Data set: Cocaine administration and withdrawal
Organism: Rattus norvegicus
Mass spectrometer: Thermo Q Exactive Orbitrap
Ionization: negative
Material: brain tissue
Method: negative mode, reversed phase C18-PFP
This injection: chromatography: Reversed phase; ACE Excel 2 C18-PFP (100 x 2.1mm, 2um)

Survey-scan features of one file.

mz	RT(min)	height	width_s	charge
382.1	0.64	4.1e4	4	-
567.2	0.64	3.6e4	2	-
208.1	0.64	3.6e4	3	-
541.8	0.64	3.4e4	5	-
313.2	0.64	3.3e4	3	-
407.0	0.64	3.2e4	4	-
429.8	0.64	3.2e4	3	-
488.9	0.64	3.2e4	3	-
960.8	0.64	3.2e4	2	-
842.6	0.64	3.1e4	2	-
860.2	0.64	3.1e4	2	-
424.0	0.64	3.1e4	4	-
329.9	0.64	3.0e4	1	-
523.1	0.64	2.9e4	2	-
472.9	0.64	2.9e4	4	-
874.5	0.64	2.8e4	2	-
383.1	0.64	2.8e4	4	-
926.2	0.64	2.8e4	4	-
602.6	0.64	2.7e4	3	-
505.0	0.64	2.6e4	3	-
913.9	0.64	2.6e4	2	-
482.9	0.64	2.6e4	3	-
451.0	0.64	2.5e4	3	-
466.3	0.64	2.5e4	3	-
495.1	0.64	2.4e4	3	-
572.9	0.64	2.4e4	5	-
948.8	0.64	2.4e4	3	-
635.8	0.64	2.4e4	4	-
897.8	0.64	2.4e4	4	-
740.0	0.64	2.4e4	3	-
716.8	0.64	2.3e4	4	-
479.1	0.64	2.3e4	2	-
543.9	0.64	2.3e4	5	-
492.2	0.64	2.2e4	2	-
668.0	0.64	2.2e4	2	-
295.9	0.64	2.2e4	3	-
715.9	0.64	2.1e4	5	-
529.8	0.64	2.1e4	4	-
546.0	0.64	2.1e4	4	-
671.0	0.64	2.1e4	2	-
